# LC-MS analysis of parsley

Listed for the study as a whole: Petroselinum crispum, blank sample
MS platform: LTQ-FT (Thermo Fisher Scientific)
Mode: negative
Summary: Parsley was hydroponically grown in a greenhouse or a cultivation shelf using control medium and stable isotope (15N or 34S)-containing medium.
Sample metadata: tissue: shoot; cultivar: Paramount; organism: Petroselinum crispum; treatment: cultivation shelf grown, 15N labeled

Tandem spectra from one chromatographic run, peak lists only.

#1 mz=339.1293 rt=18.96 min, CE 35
n	ProductMz	RA [%]
1	113.0799	2.3
2	161.0176	9.4
3	207.0646	100.0
4	233.0137	2.9
5	255.0003	3.0
6	293.0764	2.8

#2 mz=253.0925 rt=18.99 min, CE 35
n	ProductMz	RA [%]
1	208.0168	100.0
2	210.0839	41.4
3	226.2207	8.3
4	236.0447	52.5

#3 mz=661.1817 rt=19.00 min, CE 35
n	ProductMz	RA [%]
1	412.3346	15.5
2	471.1931	46.4
3	472.2758	60.5
4	514.2478	17.8
5	525.7249	8.7
6	568.1607	27.1
7	585.3057	8.6
8	586.4105	57.3
9	602.2789	8.7
10	620.2003	20.6
11	629.3536	40.9
12	630.3582	100.0
13	643.4081	14.8
14	644.2750	31.7

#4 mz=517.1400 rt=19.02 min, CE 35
n	ProductMz	RA [%]
1	173.0294	18.2
2	293.1546	48.9
3	341.1309	23.2
4	344.9882	61.6
5	383.1146	23.3
6	398.9481	49.7
7	426.9304	32.0
8	472.2647	100.0
9	473.1230	97.0
10	497.4788	33.4
11	499.4370	25.8

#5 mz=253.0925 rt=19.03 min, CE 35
n	ProductMz	RA [%]
1	137.0860	17.6
2	168.1100	27.6
3	171.2036	16.8
4	194.1365	24.6
5	195.1691	11.1
6	208.1737	100.0
7	209.8055	17.3
8	211.2476	13.3
9	225.9782	25.8
10	235.9986	28.7

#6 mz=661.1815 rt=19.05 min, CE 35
n	ProductMz	RA [%]
1	471.2479	50.9
2	472.2743	68.6
3	496.3380	6.7
4	513.2581	7.8
5	514.3271	9.4
6	568.3223	19.0
7	586.2948	47.7
8	602.4085	10.1
9	612.1631	7.8
10	620.4932	7.8
11	629.3820	21.2
12	630.3871	100.0
13	643.5580	19.0
14	644.3952	10.9

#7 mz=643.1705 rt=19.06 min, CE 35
n	ProductMz	RA [%]
1	217.1437	3.0
2	303.0986	14.2
3	317.0992	2.6
4	320.9425	9.7
5	377.0812	4.1
6	437.1866	3.6
7	453.1512	5.1
8	479.1675	25.4
9	497.2582	14.9
10	539.2513	41.5
11	599.0485	2.3
12	625.2865	100.0

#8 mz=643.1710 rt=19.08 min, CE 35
n	ProductMz	RA [%]
1	303.0776	7.0
2	321.0092	7.0
3	437.2020	3.1
4	479.1965	23.3
5	497.1449	7.9
6	539.2667	29.4
7	625.2326	100.0

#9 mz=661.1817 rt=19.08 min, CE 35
n	ProductMz	RA [%]
1	435.3834	6.3
2	471.2646	40.1
3	472.1788	72.4
4	514.1945	7.6
5	568.1682	13.3
6	585.2598	21.9
7	586.3227	36.1
8	602.2846	16.6
9	619.1971	12.0
10	620.3522	21.3
11	629.2742	38.0
12	630.3067	100.0
13	643.2918	13.7
14	644.3651	24.4

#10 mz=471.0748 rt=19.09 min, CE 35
n	ProductMz	RA [%]
1	325.2990	2.1
2	341.1454	25.0
3	387.0307	51.6
4	424.4095	5.6
5	425.0869	100.0

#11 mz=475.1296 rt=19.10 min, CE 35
n	ProductMz	RA [%]
1	203.0942	22.0
2	304.3641	54.8
3	341.3181	34.7
4	341.9695	100.0
5	372.1125	31.4
6	373.8189	19.3
7	377.9697	30.0
8	386.3771	48.0
9	388.3150	21.9
10	403.9357	48.3
11	413.9967	14.9
12	430.2926	28.4
13	457.7163	44.2
14	465.4785	8.9

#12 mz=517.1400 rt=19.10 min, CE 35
n	ProductMz	RA [%]
1	175.1239	6.0
2	281.0310	3.2
3	341.0202	13.3
4	343.0895	10.6
5	367.2584	4.9
6	383.1147	22.1
7	386.9317	9.3
8	419.0369	6.5
9	427.0787	100.0
10	428.8085	10.5
11	455.8598	8.2
12	473.3525	4.6
13	498.8156	3.0

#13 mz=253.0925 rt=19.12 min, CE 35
n	ProductMz	RA [%]
1	72.8877	2.9
2	137.1086	2.1
3	161.0180	2.1
4	162.9525	3.8
5	180.9555	6.7
6	206.9529	100.0
7	210.9881	2.6
8	216.8497	4.2
9	234.9767	5.1

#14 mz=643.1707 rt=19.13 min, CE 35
n	ProductMz	RA [%]
1	302.9315	8.6
2	321.1509	6.6
3	469.0608	3.2
4	479.2690	33.9
5	497.2184	8.9
6	539.1601	37.5
7	559.0069	2.7
8	625.2505	100.0

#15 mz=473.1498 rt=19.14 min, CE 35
n	ProductMz	RA [%]
1	214.9936	5.7
2	338.7157	9.4
3	341.0896	21.7
4	353.3336	4.7
5	369.0335	6.6
6	371.1114	17.9
7	387.0823	23.1
8	388.1432	9.5
9	389.0979	21.3
10	393.3505	8.3
11	426.5169	18.4
12	427.1220	100.0
13	441.1289	7.7
14	455.1024	24.5

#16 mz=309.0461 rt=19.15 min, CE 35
n	ProductMz	RA [%]
1	114.8784	4.4
2	128.9932	13.4
3	133.0006	100.0
4	145.0968	4.4
5	161.0713	3.9
6	174.9245	20.7
7	187.1007	11.1
8	212.9654	8.3
9	225.0345	4.7
10	257.0532	28.4
11	262.9282	18.3
12	264.9917	6.0
13	275.1360	48.5
14	291.0373	49.3

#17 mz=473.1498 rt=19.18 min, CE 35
n	ProductMz	RA [%]
1	151.1095	2.1
2	283.0568	5.9
3	290.7730	2.8
4	327.1130	2.8
5	356.7618	2.5
6	387.1499	11.5
7	389.0826	13.4
8	427.0537	100.0
9	429.2520	2.5
10	455.0639	4.4

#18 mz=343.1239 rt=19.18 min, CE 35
n	ProductMz	RA [%]
1	114.9039	2.7
2	132.9539	23.0
3	174.8040	4.9
4	178.9866	8.0
5	181.0751	2.5
6	191.0027	2.1
7	230.9829	3.3
8	283.0077	5.0
9	297.1176	100.0
10	299.0230	6.3
11	325.0783	4.1

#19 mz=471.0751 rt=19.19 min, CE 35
n	ProductMz	RA [%]
1	297.2529	3.2
2	338.8570	3.3
3	341.2965	13.3
4	386.9880	40.4
5	425.0125	100.0
6	452.7728	2.5

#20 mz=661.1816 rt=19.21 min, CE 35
n	ProductMz	RA [%]
1	411.2798	3.4
2	435.1708	3.3
3	453.2984	7.5
4	471.2283	65.4
5	495.2441	6.9
6	513.2147	12.7
7	525.1404	4.4
8	567.3253	14.7
9	585.3016	39.2
10	601.3589	9.7
11	611.2566	4.8
12	619.3562	10.0
13	629.2336	100.0
14	643.2722	30.4

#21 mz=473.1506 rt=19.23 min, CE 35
n	ProductMz	RA [%]
1	174.9765	5.9
2	275.0876	10.9
3	282.9716	19.1
4	339.9312	6.9
5	341.2092	39.8
6	342.2828	11.2
7	356.8453	4.8
8	368.8104	10.6
9	383.0960	10.3
10	389.2674	12.3
11	412.2380	6.6
12	426.9799	100.0
13	428.9272	4.8
14	434.8860	7.3

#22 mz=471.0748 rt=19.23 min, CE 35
n	ProductMz	RA [%]
1	296.9813	4.1
2	341.1754	19.3
3	387.1454	56.7
4	424.4308	8.7
5	425.0896	100.0

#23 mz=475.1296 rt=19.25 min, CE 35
n	ProductMz	RA [%]
1	132.8413	30.5
2	281.1296	23.5
3	329.0593	24.7
4	333.2421	17.9
5	341.2701	44.3
6	346.9254	29.2
7	358.9590	12.5
8	382.7828	23.5
9	385.1205	54.6
10	429.1404	100.0
11	430.7595	12.6
12	445.1575	15.1
13	454.4446	17.9
14	456.9704	32.1

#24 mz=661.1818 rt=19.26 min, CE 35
n	ProductMz	RA [%]
1	393.1498	2.3
2	411.2959	2.1
3	435.2636	2.2
4	453.2299	4.7
5	471.2936	66.0
6	495.2849	3.9
7	513.3215	18.2
8	553.4044	2.2
9	567.1898	18.6
10	585.2733	31.4
11	601.3138	9.7
12	619.3061	13.0
13	629.2726	100.0
14	643.3314	28.2

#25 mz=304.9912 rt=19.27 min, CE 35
n	ProductMz	RA [%]
1	114.9618	5.0
2	132.9923	100.0
3	245.0456	4.0
4	259.0464	3.5
5	261.0844	2.1
6	287.1001	4.8

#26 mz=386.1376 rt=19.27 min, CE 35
n	ProductMz	RA [%]
1	339.1901	5.2
2	340.2668	100.0

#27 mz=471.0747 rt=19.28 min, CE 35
n	ProductMz	RA [%]
1	338.9548	3.3
2	341.2463	19.8
3	385.0550	4.3
4	387.1172	54.5
5	425.0002	100.0
6	427.3472	2.8

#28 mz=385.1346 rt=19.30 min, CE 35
n	ProductMz	RA [%]
1	339.1516	100.0

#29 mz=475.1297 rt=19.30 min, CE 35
n	ProductMz	RA [%]
1	232.8764	8.1
2	283.2226	11.4
3	327.1238	12.7
4	329.1163	100.0
5	331.1450	14.1
6	341.2243	37.1
7	360.8711	29.7
8	385.2874	57.2
9	419.8585	5.5
10	428.9542	41.9
11	431.0602	63.2
12	437.3206	23.0
13	455.4937	10.8
14	457.2585	14.7

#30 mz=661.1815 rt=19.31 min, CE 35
n	ProductMz	RA [%]
1	411.2114	9.2
2	453.3976	8.1
3	471.2569	79.2
4	495.2026	6.5
5	513.1947	20.7
6	535.1632	3.8
7	543.1101	3.0
8	567.2783	12.0
9	585.3975	39.0
10	601.2639	9.8
11	611.3969	7.4
12	619.2703	12.5
13	629.3089	100.0
14	643.3520	25.4

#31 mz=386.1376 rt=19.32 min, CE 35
n	ProductMz	RA [%]
1	339.1495	9.0
2	340.2440	100.0

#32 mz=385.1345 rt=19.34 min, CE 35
n	ProductMz	RA [%]
1	339.1973	100.0

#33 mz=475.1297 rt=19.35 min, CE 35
n	ProductMz	RA [%]
1	133.0948	100.0
2	151.1361	27.6
3	276.1191	19.8
4	296.8982	38.5
5	347.0866	18.4
6	370.9558	25.3
7	391.1335	36.8
8	399.3024	20.1
9	412.9277	23.3
10	431.0768	33.4
11	431.8593	35.8
12	442.3198	19.9
13	457.0141	48.1
14	458.0685	22.2

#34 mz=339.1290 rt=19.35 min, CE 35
n	ProductMz	RA [%]
1	100.9664	2.1
2	160.9756	5.8
3	207.0460	100.0

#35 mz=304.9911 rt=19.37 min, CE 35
n	ProductMz	RA [%]
1	114.8782	6.3
2	133.0286	100.0
3	233.1334	3.0
4	245.1153	6.3
5	258.9844	7.1
6	261.0667	2.0
7	287.1374	2.8

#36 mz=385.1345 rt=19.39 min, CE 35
n	ProductMz	RA [%]
1	339.1546	100.0

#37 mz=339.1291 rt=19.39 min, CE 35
n	ProductMz	RA [%]
1	101.0738	2.3
2	161.0624	8.0
3	207.0241	100.0
4	233.1101	2.4
5	293.2489	5.2

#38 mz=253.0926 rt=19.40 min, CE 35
n	ProductMz	RA [%]
1	207.0599	43.0
2	208.0711	100.0
3	209.9613	27.5
4	212.1958	36.1
5	226.0778	12.2
6	235.8621	29.4

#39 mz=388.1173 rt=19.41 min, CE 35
n	ProductMz	RA [%]
1	341.1098	10.1
2	342.1984	100.0

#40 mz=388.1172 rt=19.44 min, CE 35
n	ProductMz	RA [%]
1	341.3743	16.4
2	342.2853	100.0

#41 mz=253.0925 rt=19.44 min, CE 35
n	ProductMz	RA [%]
1	112.0526	4.7
2	133.9706	6.6
3	191.0332	18.6
4	205.9870	19.0
5	208.0517	100.0
6	210.0551	10.6
7	218.0656	3.7
8	226.1835	5.8
9	235.8672	45.0

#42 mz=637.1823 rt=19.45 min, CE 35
n	ProductMz	RA [%]
1	375.0328	72.0
2	456.8037	16.3
3	464.9181	18.8
4	468.4987	11.4
5	490.9402	22.4
6	503.3059	22.3
7	552.5187	13.9
8	560.9437	49.1
9	576.8846	100.0
10	590.8379	71.7

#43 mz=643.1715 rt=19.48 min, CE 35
n	ProductMz	RA [%]
1	303.0764	15.2
2	321.2514	8.8
3	436.9670	4.3
4	479.2746	27.9
5	497.2769	7.5
6	539.2059	35.8
7	601.2711	2.2
8	625.1857	100.0

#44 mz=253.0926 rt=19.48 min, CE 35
n	ProductMz	RA [%]
1	150.0514	10.3
2	169.8271	21.8
3	207.1711	9.8
4	208.1189	86.6
5	225.2428	5.7
6	236.0043	100.0

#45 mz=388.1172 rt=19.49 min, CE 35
n	ProductMz	RA [%]
1	341.2836	11.5
2	342.1683	100.0

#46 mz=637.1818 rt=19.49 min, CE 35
n	ProductMz	RA [%]
1	416.9567	7.1
2	503.1725	100.0
3	517.8835	38.7
4	553.0247	17.1
5	574.4979	19.3
6	591.1218	17.6
7	601.2877	14.4
8	618.7195	12.4

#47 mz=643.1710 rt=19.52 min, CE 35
n	ProductMz	RA [%]
1	302.9735	9.3
2	321.0803	5.2
3	479.2067	23.7
4	497.1242	10.0
5	539.2499	31.6
6	625.1833	100.0

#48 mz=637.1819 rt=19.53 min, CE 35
n	ProductMz	RA [%]
1	465.2678	41.0
2	490.2756	33.4
3	502.7698	100.0
4	503.5024	46.8
5	539.1816	10.7
6	544.9001	17.6
7	549.1889	15.5
8	552.4933	24.0
9	564.0530	21.0
10	590.6755	47.8
11	593.1600	30.2
12	618.9959	18.2
13	619.6141	43.7

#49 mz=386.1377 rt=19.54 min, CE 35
n	ProductMz	RA [%]
1	339.2332	8.9
2	340.2647	100.0

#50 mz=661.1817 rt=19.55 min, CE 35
n	ProductMz	RA [%]
1	454.3327	7.3
2	471.3210	55.2
3	472.3265	85.8
4	513.2468	8.5
5	514.3052	6.1
6	568.4486	18.7
7	570.5091	9.1
8	586.3161	25.1
9	602.3564	11.7
10	620.3328	6.3
11	629.3375	27.9
12	630.3976	100.0
13	642.8909	6.2
14	644.3972	11.0

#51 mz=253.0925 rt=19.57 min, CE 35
n	ProductMz	RA [%]
1	169.1198	2.5
2	191.0830	4.1
3	207.0803	100.0
4	209.2129	7.7
5	235.0054	18.8

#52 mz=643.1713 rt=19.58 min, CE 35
n	ProductMz	RA [%]
1	303.0392	12.6
2	321.0831	7.6
3	437.0992	2.1
4	479.2224	24.9
5	497.1458	8.7
6	539.2365	31.2
7	625.2286	100.0

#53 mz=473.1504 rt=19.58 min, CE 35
n	ProductMz	RA [%]
1	159.0491	5.3
2	191.1615	3.1
3	205.1247	7.2
4	231.0538	10.4
5	282.9996	13.8
6	336.8644	4.3
7	339.2391	4.0
8	341.2377	4.1
9	343.3264	14.2
10	375.1724	3.5
11	387.1271	50.5
12	388.0629	6.8
13	426.9446	100.0
14	429.0437	10.7

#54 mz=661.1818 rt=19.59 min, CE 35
n	ProductMz	RA [%]
1	453.3241	12.0
2	471.3160	52.6
3	472.2125	48.6
4	496.1625	11.0
5	514.2202	12.2
6	568.1749	19.8
7	585.3667	12.2
8	586.2549	28.9
9	602.2262	9.1
10	620.2986	11.1
11	629.4666	55.4
12	630.3953	100.0
13	643.3542	9.0
14	644.3455	30.7

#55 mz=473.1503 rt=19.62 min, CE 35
n	ProductMz	RA [%]
1	207.0773	3.0
2	209.0399	2.6
3	281.2802	3.6
4	297.0402	3.0
5	337.2104	2.4
6	339.0772	2.5
7	343.1441	2.8
8	375.0178	3.8
9	387.1826	9.1
10	389.2146	30.0
11	404.9105	5.1
12	427.0038	100.0
13	441.1358	3.6
14	454.8107	7.1

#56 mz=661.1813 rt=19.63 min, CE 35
n	ProductMz	RA [%]
1	394.2108	6.2
2	453.0754	6.3
3	471.4865	42.9
4	472.2122	100.0
5	496.3324	8.1
6	513.2872	14.9
7	514.3218	17.9
8	568.3947	23.7
9	585.6124	16.1
10	586.3552	51.6
11	602.2599	19.8
12	629.7338	42.3
13	630.4869	81.3
14	644.3548	41.0

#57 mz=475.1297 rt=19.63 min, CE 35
n	ProductMz	RA [%]
1	132.9471	12.6
2	299.9600	10.8
3	341.2531	20.2
4	346.0163	23.1
5	363.9906	14.1
6	401.1492	6.8
7	401.8708	9.6
8	411.8352	13.2
9	429.9857	30.9
10	431.4077	25.2
11	457.7912	100.0

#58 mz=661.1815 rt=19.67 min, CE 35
n	ProductMz	RA [%]
1	435.3141	2.8
2	453.3163	6.7
3	471.2206	86.9
4	495.2960	4.9
5	513.2322	20.6
6	535.2516	5.0
7	567.3483	15.8
8	585.3896	27.7
9	601.2768	5.9
10	611.2873	5.3
11	619.3017	12.0
12	629.2287	100.0
13	630.1287	2.8
14	643.3243	28.9

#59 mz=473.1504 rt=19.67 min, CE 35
n	ProductMz	RA [%]
1	301.2792	12.1
2	305.2114	8.3
3	339.0735	23.4
4	341.3905	11.9
5	361.0599	3.4
6	370.9357	4.0
7	375.1451	12.3
8	384.9346	6.2
9	387.0724	34.3
10	389.0468	21.1
11	413.8070	7.1
12	425.0472	14.7
13	427.1152	100.0
14	455.0614	5.3

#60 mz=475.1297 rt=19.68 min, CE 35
n	ProductMz	RA [%]
1	279.8928	25.6
2	324.0837	8.2
3	330.1511	10.1
4	341.1286	22.1
5	341.9903	20.4
6	357.9317	7.3
7	386.3237	10.6
8	387.8603	5.2
9	390.0573	6.0
10	391.9959	24.6
11	429.8253	100.0
12	430.4997	8.9
13	457.9165	35.9
14	459.1934	14.8

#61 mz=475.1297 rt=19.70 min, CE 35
n	ProductMz	RA [%]
1	261.2397	20.1
2	295.1533	30.4
3	317.2747	34.1
4	329.1632	49.6
5	339.0796	41.5
6	341.0847	25.0
7	355.0341	23.5
8	359.2198	23.4
9	388.1706	19.5
10	391.3357	70.3
11	414.8926	35.9
12	428.9433	89.8
13	431.0923	32.3
14	457.1205	100.0

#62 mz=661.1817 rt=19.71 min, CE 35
n	ProductMz	RA [%]
1	411.3256	3.8
2	435.2807	2.6
3	453.1586	5.2
4	471.2432	87.7
5	495.1997	4.8
6	507.2958	2.6
7	513.2665	15.0
8	567.3298	12.5
9	585.3290	35.1
10	601.1353	12.0
11	611.2375	4.8
12	619.4489	17.0
13	629.2457	100.0
14	643.2168	23.6

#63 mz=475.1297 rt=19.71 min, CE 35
n	ProductMz	RA [%]
1	299.8019	21.3
2	341.8523	36.3
3	348.0987	9.5
4	378.2929	24.2
5	383.1958	27.3
6	383.9926	33.2
7	392.2223	14.6
8	416.0513	22.3
9	429.0493	100.0
10	429.9742	58.8
11	431.2446	19.4
12	432.1165	74.3
13	432.9978	50.9
14	457.8428	62.8

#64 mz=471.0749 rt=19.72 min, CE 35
n	ProductMz	RA [%]
1	338.9607	3.1
2	341.2437	12.6
3	385.3134	2.2
4	387.1578	40.6
5	424.9746	100.0
6	453.3514	2.1

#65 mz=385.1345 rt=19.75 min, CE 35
n	ProductMz	RA [%]
1	339.1642	100.0

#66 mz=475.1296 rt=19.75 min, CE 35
n	ProductMz	RA [%]
1	132.9471	25.7
2	170.8532	14.6
3	174.9233	6.6
4	179.0065	9.6
5	299.0011	10.4
6	307.1928	16.3
7	313.1658	7.0
8	328.9204	7.8
9	341.1416	10.5
10	383.2199	8.2
11	385.0100	25.0
12	429.1060	100.0
13	431.1395	20.3
14	455.2612	8.9

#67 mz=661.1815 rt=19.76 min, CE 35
n	ProductMz	RA [%]
1	411.2047	2.8
2	453.2360	4.5
3	471.2239	73.5
4	495.3137	7.5
5	513.3164	15.6
6	553.1155	3.1
7	567.2490	12.1
8	585.2537	28.2
9	587.2391	3.2
10	601.2388	11.6
11	611.2702	3.0
12	619.3148	11.2
13	629.3405	100.0
14	643.3852	25.1

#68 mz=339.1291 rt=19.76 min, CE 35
n	ProductMz	RA [%]
1	100.8867	2.0
2	161.0183	6.6
3	207.1122	100.0
4	233.0757	3.3
5	293.1392	2.7

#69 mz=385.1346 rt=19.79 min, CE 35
n	ProductMz	RA [%]
1	339.1365	100.0

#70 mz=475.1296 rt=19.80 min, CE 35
n	ProductMz	RA [%]
1	132.9991	36.8
2	268.7555	74.1
3	310.6744	18.7
4	341.2036	20.0
5	345.0038	29.2
6	369.3600	29.2
7	383.0479	27.0
8	411.1270	38.9
9	414.8893	54.0
10	429.0678	100.0
11	431.2459	53.4
12	438.5377	23.5
13	454.9138	86.6
14	456.9881	97.4

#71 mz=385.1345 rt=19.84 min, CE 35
n	ProductMz	RA [%]
1	339.1564	100.0

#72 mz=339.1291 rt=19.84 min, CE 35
n	ProductMz	RA [%]
1	101.0532	2.1
2	161.0919	7.6
3	207.0262	100.0
4	233.0348	2.5
5	293.0211	2.3

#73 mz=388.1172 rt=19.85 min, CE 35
n	ProductMz	RA [%]
1	341.2639	11.7
2	342.1652	100.0

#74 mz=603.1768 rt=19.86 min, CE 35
n	ProductMz	RA [%]
1	321.1511	2.5
2	339.1753	2.2
3	361.2025	3.2
4	393.1395	3.2
5	411.2379	6.7
6	439.3107	7.3
7	471.2681	39.9
8	493.1711	3.0
9	511.1894	2.4
10	525.2820	22.1
11	543.2138	100.0
12	571.2399	5.9

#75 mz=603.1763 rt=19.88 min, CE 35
n	ProductMz	RA [%]
1	317.1520	3.7
2	320.9317	2.3
3	339.1960	2.9
4	393.2610	2.9
5	411.1671	7.8
6	439.1974	5.2
7	471.2402	28.5
8	493.2193	5.1
9	511.2247	2.6
10	525.2607	19.3
11	543.3073	100.0
12	571.2010	3.6

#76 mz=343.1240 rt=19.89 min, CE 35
n	ProductMz	RA [%]
1	133.0520	3.6
2	297.1533	100.0

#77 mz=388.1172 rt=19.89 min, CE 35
n	ProductMz	RA [%]
1	341.2834	11.3
2	342.2247	100.0

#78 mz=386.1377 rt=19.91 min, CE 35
n	ProductMz	RA [%]
1	339.1465	6.8
2	340.1982	100.0

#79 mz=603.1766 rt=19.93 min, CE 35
n	ProductMz	RA [%]
1	317.1474	2.1
2	321.1317	3.0
3	339.2608	2.0
4	393.2900	4.6
5	411.1438	12.5
6	439.3998	3.4
7	471.2938	31.0
8	493.2385	4.5
9	511.2679	3.0
10	525.2504	21.3
11	543.3270	100.0
12	571.3613	7.3

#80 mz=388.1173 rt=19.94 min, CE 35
n	ProductMz	RA [%]
1	342.1648	100.0

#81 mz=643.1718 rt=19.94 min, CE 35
n	ProductMz	RA [%]
1	303.0293	12.1
2	321.1410	8.7
3	437.2994	5.2
4	479.1933	26.4
5	497.1451	13.4
6	539.1782	34.6
7	582.9991	2.2
8	625.2297	100.0

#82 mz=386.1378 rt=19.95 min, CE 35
n	ProductMz	RA [%]
1	339.2867	15.5
2	340.2240	100.0

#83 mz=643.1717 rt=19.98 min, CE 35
n	ProductMz	RA [%]
1	302.9958	10.4
2	321.2863	5.3
3	479.1175	16.1
4	497.1968	22.9
5	539.2678	48.2
6	553.1173	2.2
7	599.4621	3.7
8	625.2509	100.0

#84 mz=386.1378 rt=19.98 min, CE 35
n	ProductMz	RA [%]
1	339.1045	7.6
2	340.2464	100.0

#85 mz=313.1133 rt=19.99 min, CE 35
n	ProductMz	RA [%]
1	267.2021	100.0
2	294.9244	2.8

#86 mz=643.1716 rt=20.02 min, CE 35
n	ProductMz	RA [%]
1	303.0330	8.3
2	321.0726	5.3
3	377.1172	2.7
4	437.2510	2.3
5	479.2023	26.4
6	497.2343	9.7
7	539.2915	33.6
8	553.4101	2.9
9	583.2067	2.4
10	625.2384	100.0

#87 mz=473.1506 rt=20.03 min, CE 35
n	ProductMz	RA [%]
1	160.9251	5.0
2	172.9553	4.7
3	207.1781	37.2
4	264.8258	13.5
5	333.1064	4.7
6	337.2693	12.9
7	339.4170	16.1
8	341.2994	100.0
9	385.1472	4.5
10	386.9478	14.1
11	389.2610	9.3
12	394.7177	7.2
13	426.9982	45.7
14	455.0500	17.5

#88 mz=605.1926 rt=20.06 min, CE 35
n	ProductMz	RA [%]
1	173.0102	3.0
2	265.1519	15.6
3	283.1448	10.3
4	317.1811	8.2
5	329.1400	3.6
6	377.1910	3.6
7	397.2981	8.2
8	415.2516	16.9
9	485.3082	3.6
10	511.4000	3.7
11	544.2720	8.0
12	545.2600	3.0
13	573.3005	100.0
14	587.3180	4.4

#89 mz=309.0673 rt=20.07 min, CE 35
n	ProductMz	RA [%]
1	129.0551	9.3
2	145.0713	7.8
3	161.0994	10.7
4	179.0366	10.1
5	181.0206	8.7
6	213.1416	5.2
7	256.2624	7.0
8	257.0959	84.0
9	274.2060	8.5
10	275.1295	100.0
11	290.2547	7.7
12	291.1170	60.0

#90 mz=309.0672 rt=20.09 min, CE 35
n	ProductMz	RA [%]
1	128.9542	6.2
2	145.0003	7.8
3	147.0056	2.4
4	161.0190	10.5
5	179.0553	9.1
6	181.0544	7.8
7	213.1760	5.9
8	257.1013	90.7
9	275.1409	100.0
10	291.0307	67.2

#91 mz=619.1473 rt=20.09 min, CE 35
n	ProductMz	RA [%]
1	309.0665	3.3
2	317.1972	2.6
3	361.1182	2.5
4	411.2377	8.8
5	429.2323	83.8
6	453.2454	4.6
7	471.1814	31.8
8	525.3091	9.3
9	543.2311	61.2
10	569.3364	3.7
11	575.3987	5.1
12	587.3287	100.0
13	601.3599	28.1
